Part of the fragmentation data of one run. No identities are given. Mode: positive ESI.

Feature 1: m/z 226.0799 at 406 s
124.022 25
131.054 35
131.977 27
147.051 27
159.044 40
170.075 25
173.099 27
175.042 100
182.038 25
185.055 38
187.040 26
189.066 25
192.969 25
201.058 27
203.066 75
212.068 70
213.055 50
214.061 27

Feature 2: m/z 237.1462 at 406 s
107.088 4
175.075 5
181.099 4
191.046 4
194.059 7
203.065 88
204.234 4
212.069 100
213.067 4
214.785 6
215.076 31
221.075 14
224.023 4
224.081 22
226.081 22
233.088 4
235.081 5
237.146 7

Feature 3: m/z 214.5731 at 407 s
84.963 17
102.974 10
111.983 10
113.963 9
139.056 11
143.995 14
154.042 10
161.031 10
172.094 12
173.032 14
181.097 10
182.038 29
194.061 20
197.023 9
202.099 10
203.065 100
208.814 13
212.072 65

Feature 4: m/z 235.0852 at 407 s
91.977 14
99.983 8
175.016 9
182.043 13
186.038 9
191.051 12
192.114 8
193.028 9
197.034 11
200.965 17
201.032 10
203.066 49
203.214 10
212.071 100
213.043 8
215.080 9
221.078 29
226.075 14

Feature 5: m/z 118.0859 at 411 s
100.096 11
118.086 100

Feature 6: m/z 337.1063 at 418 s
137.002 7
171.086 8
221.973 7
226.072 8
258.898 7
261.875 8
276.891 7
283.204 6
285.100 6
292.069 7
299.903 9
301.891 7
305.040 8
308.987 7
316.099 7
335.114 8
335.220 7
337.108 100

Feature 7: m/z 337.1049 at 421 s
97.074 6
119.083 8
141.072 9
159.116 10
191.068 8
221.151 7
221.919 9
231.087 8
248.936 11
273.952 8
276.906 8
299.058 13
309.907 14
316.040 8
321.063 7
335.130 26
335.218 13
337.101 100

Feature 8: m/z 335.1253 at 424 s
158.932 24
176.966 25
186.036 23
190.059 22
211.142 14
213.064 24
221.103 17
230.083 15
249.064 14
276.919 15
285.848 19
288.881 15
298.252 13
310.077 13
331.220 17
333.165 21
333.205 15
335.124 100

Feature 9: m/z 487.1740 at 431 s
187.042 7
189.054 19
200.105 8
203.032 15
217.090 8
243.101 100
244.111 9
245.079 68
246.084 28
272.058 11
310.915 8
351.366 6
431.108 23
446.858 8
459.854 7
464.880 10
466.869 8
487.177 60

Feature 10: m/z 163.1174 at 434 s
81.068 4
93.060 3
107.085 8
115.970 4
117.912 3
121.050 5
121.086 20
133.015 5
139.985 3
141.086 19
148.076 8
148.095 5
149.034 6
149.101 20
149.119 18
157.057 3
161.038 4
163.117 100

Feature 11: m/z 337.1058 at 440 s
123.116 11
137.130 8
145.059 9
147.115 8
153.023 9
175.033 9
185.128 8
217.044 9
234.065 14
237.082 11
256.952 8
257.154 11
278.059 13
283.085 8
299.671 9
323.661 9
335.194 8
337.104 100

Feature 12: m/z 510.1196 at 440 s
200.149 15
209.956 15
265.844 15
281.077 43
286.171 15
331.815 16
360.186 18
411.119 15
412.867 16
418.838 24
462.005 17
465.107 15
466.116 15
482.122 53
483.130 20
492.113 15
507.177 20
510.119 100

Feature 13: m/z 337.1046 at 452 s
97.101 10
178.082 15
220.088 12
224.850 11
228.051 13
245.074 11
251.074 10
269.913 12
272.831 17
273.951 20
299.905 11
301.891 14
308.046 11
310.909 11
324.883 15
328.923 18
329.883 11
337.102 100

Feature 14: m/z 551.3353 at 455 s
115.965 9
160.119 14
201.095 9
268.171 10
327.073 10
359.371 9
372.927 10
419.880 10
462.831 11
491.308 23
492.310 19
500.072 11
526.994 16
528.109 10
548.218 15
548.348 10
549.731 10
551.341 100

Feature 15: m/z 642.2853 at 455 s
193.097 5
213.051 7
321.146 5
438.845 5
448.362 5
459.330 5
459.816 5
526.799 6
527.721 5
528.220 12
529.241 8
540.212 6
541.722 5
542.225 10
545.758 5
569.247 8
622.124 6
642.286 100

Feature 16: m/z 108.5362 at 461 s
96.009 11
98.510 100
99.514 11
99.532 12
99.950 11
105.521 17

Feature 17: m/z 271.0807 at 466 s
155.033 8
165.078 6
168.028 12
186.052 23
187.054 10
211.033 7
211.066 6
228.881 11
231.032 7
251.063 8
255.069 10
256.090 7
257.059 9
259.016 8
259.117 7
262.077 29
263.056 7
271.079 100

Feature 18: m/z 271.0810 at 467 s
144.036 7
167.089 6
168.046 11
173.837 15
177.050 20
183.080 12
184.084 7
186.057 8
187.066 7
201.055 11
206.042 7
210.067 17
211.070 16
243.098 8
248.038 6
250.073 7
262.080 46
271.079 100

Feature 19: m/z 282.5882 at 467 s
159.043 3
177.046 2
189.057 2
210.068 3
225.094 5
262.075 26
262.290 4
265.060 3
271.081 100
272.082 8
273.079 5
280.085 37

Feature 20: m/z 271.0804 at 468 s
150.121 12
159.037 14
168.042 10
183.067 14
195.065 8
200.046 9
213.053 8
217.025 9
225.094 9
226.972 9
236.012 11
257.059 9
258.058 12
261.049 10
262.075 78
262.918 10
264.924 8
271.076 100

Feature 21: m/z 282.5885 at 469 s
168.040 2
189.049 3
201.057 3
210.069 3
211.070 2
225.088 3
236.061 2
244.125 2
251.026 2
251.065 2
262.080 8
271.081 100
272.085 11
273.080 3
280.086 31

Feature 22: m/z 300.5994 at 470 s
163.079 13
183.073 14
189.060 21
210.070 20
230.084 14
248.944 17
250.955 14
254.906 17
262.074 70
266.950 22
271.082 39
280.085 93
281.121 12
289.010 14
289.093 100
289.776 13
293.914 13
298.090 14

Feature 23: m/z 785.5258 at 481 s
141.024 11
163.147 14
177.044 22
195.055 18
217.074 15
235.086 26
279.112 20
319.141 9
361.205 23
379.216 100
380.219 20
463.272 20
481.286 18
482.288 9
565.344 10
581.388 9
683.458 15
785.529 22

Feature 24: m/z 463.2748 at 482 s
133.100 6
141.024 12
159.033 33
163.148 16
177.044 52
195.054 86
196.056 8
203.179 11
213.072 5
217.074 16
235.085 23
279.115 23
319.143 9
337.274 21
361.203 8
379.217 100
380.220 23
397.232 7

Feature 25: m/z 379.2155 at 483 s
99.117 9
119.085 19
141.025 10
195.050 15
196.065 7
203.182 10
214.073 18
233.044 8
259.043 10
295.127 8
314.923 12
318.232 20
350.152 12
361.130 13
367.303 15
376.904 14
377.134 12
379.213 100

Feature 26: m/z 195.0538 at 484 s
99.044 22
135.044 14
136.046 12
143.846 17
152.030 15
157.070 10
161.035 72
170.043 100
170.971 12
173.047 15
173.942 14
174.972 32
184.936 15
189.060 14
193.056 24
195.053 17

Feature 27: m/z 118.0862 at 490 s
90.946 6
118.086 100

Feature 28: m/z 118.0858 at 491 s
107.517 5
118.086 100

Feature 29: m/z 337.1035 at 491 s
163.152 11
186.941 11
190.974 14
203.180 14
209.092 14
229.090 18
245.115 10
261.144 18
265.949 13
289.208 12
290.897 16
296.335 12
306.137 12
313.212 11
315.880 12
319.030 12
325.914 14
337.105 100

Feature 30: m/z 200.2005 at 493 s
83.089 9
98.098 9
125.986 5
129.066 8
133.974 5
141.937 5
158.006 9
158.966 10
168.044 6
175.039 7
176.960 6
176.984 14
185.049 8
187.024 6
193.988 6
195.049 12
197.053 5
200.203 100

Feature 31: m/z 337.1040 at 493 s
99.077 11
109.100 12
195.041 15
215.884 12
230.115 12
252.137 12
279.141 13
290.906 21
294.067 12
299.913 16
304.201 13
317.689 13
326.105 17
327.885 13
334.851 16
335.123 12
335.195 12
337.103 100

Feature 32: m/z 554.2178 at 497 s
242.044 2
267.055 1
280.063 3
284.059 3
296.056 2
306.077 1
307.085 1
308.053 2
310.109 14
311.107 2
336.123 1
338.101 9
339.106 2
506.049 1
518.190 1
524.177 1
536.208 6
554.218 100

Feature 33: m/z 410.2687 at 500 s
121.028 17
122.033 5
164.072 15
180.065 54
181.067 6
189.090 3
248.124 8
256.886 3
285.056 3
342.211 4
343.210 3
358.784 3
370.877 6
388.897 3
389.860 3
400.036 3
407.893 3
410.269 100

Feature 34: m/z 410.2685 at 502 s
96.073 11
104.038 11
121.027 21
164.069 13
180.066 83
181.065 15
248.129 16
266.147 11
332.857 15
352.865 21
353.302 11
368.873 19
380.188 12
384.850 10
388.883 33
394.739 14
406.903 11
410.266 100

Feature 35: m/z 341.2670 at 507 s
205.049 7
212.916 6
212.949 6
222.946 9
246.923 6
267.016 6
267.208 8
278.867 6
280.004 6
299.889 7
300.902 6
308.143 9
313.202 6
316.884 10
320.935 6
329.144 10
332.899 6
341.267 100

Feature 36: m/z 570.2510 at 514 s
175.041 9
183.079 15
253.072 10
256.071 10
270.070 9
286.070 17
287.076 8
298.068 9
300.338 8
326.140 38
345.248 9
354.135 17
355.154 10
428.312 9
502.181 16
530.881 9
552.231 9
570.253 100

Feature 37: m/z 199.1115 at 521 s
131.001 11
131.049 13
145.067 11
151.981 10
153.980 11
155.973 14
156.963 40
158.962 11
170.964 10
174.973 100
175.970 22
176.047 19
176.971 23
181.104 10
182.968 13
184.080 15
192.979 21
199.109 75

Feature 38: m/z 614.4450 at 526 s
156.075 5
165.072 7
187.151 10
204.260 6
255.201 5
285.258 6
290.143 5
295.241 7
374.851 6
415.243 9
436.322 6
437.921 6
458.812 6
492.310 7
537.390 11
550.081 6
566.785 5
614.445 100

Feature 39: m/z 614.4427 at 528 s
100.077 10
173.133 6
185.135 8
206.978 7
211.004 6
216.188 6
225.165 6
227.140 6
273.251 6
295.244 6
313.252 9
338.106 6
438.242 7
497.044 7
515.442 6
518.572 7
579.572 6
614.446 100

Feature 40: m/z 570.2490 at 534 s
182.075 4
243.057 5
256.058 5
269.059 5
324.125 4
326.138 14
327.144 6
354.090 4
354.135 27
356.148 5
380.868 4
434.849 5
484.175 6
488.803 4
502.187 5
503.193 9
548.055 4
570.250 100

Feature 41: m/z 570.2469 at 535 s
215.017 2
228.063 3
256.063 2
258.077 7
268.057 6
283.076 3
284.080 2
286.068 6
296.056 3
298.076 4
319.925 2
326.136 18
327.134 2
354.135 25
355.130 3
502.187 10
568.217 3
570.249 100

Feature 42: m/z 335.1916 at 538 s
85.098 75
137.133 53
154.805 53
161.984 89
163.030 56
163.148 75
176.981 64
188.013 53
225.988 94
243.044 53
281.103 56
289.146 58
296.873 100
301.672 61
306.207 67
307.220 67
312.048 69
333.146 92

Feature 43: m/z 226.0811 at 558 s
80.948 32
101.958 64
111.985 34
130.999 44
131.048 31
158.013 29
158.063 31
161.970 64
174.902 32
175.048 43
185.055 31
202.977 40
203.070 65
212.073 100
212.145 74
213.053 35
215.061 96
224.085 58

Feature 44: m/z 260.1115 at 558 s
149.845 23
187.042 46
189.057 58
191.048 19
198.928 22
201.055 51
203.064 60
205.038 22
212.068 100
213.063 27
215.070 51
217.049 24
227.077 23
229.052 45
230.084 20
234.949 19
239.923 22
251.141 29

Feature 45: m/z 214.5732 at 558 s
84.960 10
125.987 7
131.931 17
144.001 10
152.034 14
161.035 10
162.008 16
170.043 21
182.038 11
182.055 14
185.047 11
189.056 11
191.051 9
192.908 7
193.049 8
203.065 73
206.050 13
212.072 100

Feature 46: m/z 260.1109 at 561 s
149.065 20
183.075 17
189.056 20
199.076 39
203.031 33
203.091 17
203.230 25
205.052 54
212.070 32
213.071 26
221.077 45
227.066 28
228.075 35
229.051 100
230.101 21
244.994 20
245.107 18
253.943 29

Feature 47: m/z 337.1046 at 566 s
111.038 7
119.086 9
121.028 11
136.927 9
145.035 10
159.034 11
255.950 9
257.055 10
257.147 11
267.060 11
269.899 8
312.385 14
317.880 11
319.057 11
326.921 11
328.910 8
329.882 8
337.104 100

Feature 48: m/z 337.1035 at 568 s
81.074 17
85.064 8
121.065 26
140.972 11
169.098 8
175.034 10
215.171 11
219.011 15
223.163 17
229.085 8
231.170 8
258.904 10
274.935 13
281.076 8
315.192 12
323.392 16
334.047 11
337.106 100

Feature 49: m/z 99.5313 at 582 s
88.005 95
88.025 40
95.023 61
96.001 70
97.011 100
97.028 49

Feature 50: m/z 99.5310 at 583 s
88.004 52
97.011 100
97.030 58

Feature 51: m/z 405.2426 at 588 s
151.042 11
163.148 22
177.054 17
189.054 54
190.060 13
199.038 21
203.072 22
215.060 12
243.100 23
255.103 99
257.115 13
269.110 14
281.114 35
293.111 18
297.151 21
360.883 14
399.317 12
405.244 100

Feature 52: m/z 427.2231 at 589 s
110.108 10
250.940 8
252.837 7
259.087 8
282.085 12
297.153 8
341.993 9
343.867 8
346.839 9
355.860 7
360.845 7
360.877 11
372.997 10
373.083 7
380.853 13
393.081 9
410.311 8
427.225 100

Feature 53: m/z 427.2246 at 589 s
99.082 4
149.062 7
184.959 7
186.027 5
269.924 10
288.822 5
317.908 5
337.324 5
338.890 5
343.135 4
353.684 6
364.743 5
368.871 5
377.887 9
407.230 7
407.686 5
425.264 4
427.224 100

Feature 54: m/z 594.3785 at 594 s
301.159 1
354.213 2
410.759 3
411.256 1
431.186 2
445.204 4
446.207 2
447.215 3
460.232 3
461.235 4
467.801 1
505.230 4
524.343 1
533.254 7
534.257 4
580.374 2
580.884 2
594.380 100

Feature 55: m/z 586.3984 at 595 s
86.095 49
120.082 25
227.194 9
276.919 9
317.186 9
327.349 9
340.270 10
435.722 9
473.321 13
481.578 10
529.782 8
529.853 9
530.356 14
542.763 14
572.395 24
572.971 9
578.366 14
586.396 100

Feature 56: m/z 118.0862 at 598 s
76.932 5
118.087 100

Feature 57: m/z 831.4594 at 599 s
107.078 11
197.135 11
267.063 10
390.055 9
396.904 8
421.069 11
427.226 100
428.228 28
429.228 11
459.786 14
527.786 10
574.747 10
598.465 8
651.971 9
656.720 9
745.613 8
785.971 10
821.668 9

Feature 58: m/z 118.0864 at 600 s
94.944 5
118.087 100

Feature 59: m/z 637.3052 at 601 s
107.090 14
203.076 14
204.078 12
283.080 14
287.070 18
393.090 19
394.088 12
396.247 15
463.442 13
469.113 13
511.913 14
525.182 12
549.114 12
564.817 14
581.243 42
582.245 19
615.358 13
637.310 100

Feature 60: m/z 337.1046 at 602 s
86.106 9
139.005 9
177.013 9
185.016 12
203.029 13
241.213 44
242.217 9
243.222 10
251.144 12
287.069 13
290.158 12
293.918 9
295.198 9
304.886 10
324.383 13
331.208 19
335.183 100
337.109 91

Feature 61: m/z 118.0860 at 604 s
77.932 5
118.086 100

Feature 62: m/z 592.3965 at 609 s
86.096 100
120.080 68
211.147 46
230.067 32
261.156 29
324.234 28
462.314 37
462.824 36
478.260 28
489.265 37
490.052 36
519.375 29
533.256 67
535.852 68
536.363 44
550.402 31
568.793 33
592.392 41

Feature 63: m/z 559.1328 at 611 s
162.022 1
223.069 2
224.071 1
259.100 1
284.033 2
288.902 2
299.060 2
301.075 1
357.063 2
358.702 1
373.099 1
374.101 2
424.895 1
456.821 1
489.519 2
537.933 2
541.469 2
559.133 100

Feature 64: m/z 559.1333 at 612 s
224.058 1
225.060 2
227.038 1
242.075 1
285.013 1
299.062 1
299.103 1
300.063 1
301.064 1
357.072 1
371.108 1
372.109 1
373.098 4
374.097 2
532.707 1
548.898 1
557.378 1
559.133 100

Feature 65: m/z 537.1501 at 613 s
149.047 22
223.065 90
224.064 34
225.042 78
243.088 14
267.002 22
285.008 47
286.012 17
297.084 18
299.065 19
300.059 21
301.072 14
355.069 97
356.073 47
357.052 18
359.026 15
371.101 100
373.092 42

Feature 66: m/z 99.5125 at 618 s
97.004 49
98.007 100

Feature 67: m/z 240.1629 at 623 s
81.067 7
95.085 12
98.978 12
109.099 6
111.116 5
123.114 11
124.088 5
131.000 44
131.047 6
149.012 29
150.007 6
167.023 30
189.056 8
208.142 13
209.146 5
217.145 100
226.150 62
238.156 5

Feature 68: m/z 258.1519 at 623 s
95.090 7
97.091 7
131.001 25
149.012 31
167.025 7
185.034 8
202.062 7
205.050 13
208.139 20
217.055 11
217.146 39
217.995 7
226.153 100
227.069 11
228.905 8
229.052 12
233.898 10
243.070 8

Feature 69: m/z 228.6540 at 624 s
131.051 42
133.000 25
147.044 27
147.957 24
149.009 43
156.094 33
163.001 25
173.066 39
175.039 93
185.060 32
187.012 33
187.040 36
189.055 43
209.930 28
212.076 27
213.054 100
214.065 36
226.149 30

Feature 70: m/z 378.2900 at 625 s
81.066 5
95.085 6
97.099 5
109.104 3
112.028 7
130.999 5
149.010 6
167.023 8
217.162 3
223.044 10
249.258 4
267.275 9
341.233 11
341.305 12
359.248 24
359.316 11
360.252 4
378.289 100

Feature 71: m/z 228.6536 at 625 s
131.047 20
142.993 20
155.085 31
159.042 30
166.161 19
173.059 18
175.041 100
183.036 17
185.062 26
185.105 20
186.954 17
186.978 19
187.035 42
188.047 44
200.041 32
208.062 21
213.056 34
226.159 22

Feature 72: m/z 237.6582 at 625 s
81.063 8
95.085 11
97.103 20
111.110 9
121.062 12
131.000 18
137.127 12
141.163 14
148.082 8
149.012 72
153.981 11
167.018 17
208.139 35
217.149 55
226.151 100
226.878 9
231.132 11
233.939 10

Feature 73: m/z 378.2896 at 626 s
81.073 11
109.100 10
111.106 11
149.013 15
240.922 11
245.154 14
256.908 12
267.276 12
270.796 12
341.243 19
342.890 9
353.994 11
359.250 11
359.309 10
365.294 11
367.738 12
371.232 11
378.288 100

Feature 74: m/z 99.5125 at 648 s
88.004 58
95.949 24
96.009 26
97.010 100

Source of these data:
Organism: Citrus sinensis
Acquired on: maXis 4G
Preparation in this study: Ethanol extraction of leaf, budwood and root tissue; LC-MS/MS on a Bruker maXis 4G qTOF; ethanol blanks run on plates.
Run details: genotype: rootstock Sour Orange; health: Survivor; strain: Parson Brown scion; material: Roots; disease rating: 1.5; extract: ethanol; setting: orchard grove
Project: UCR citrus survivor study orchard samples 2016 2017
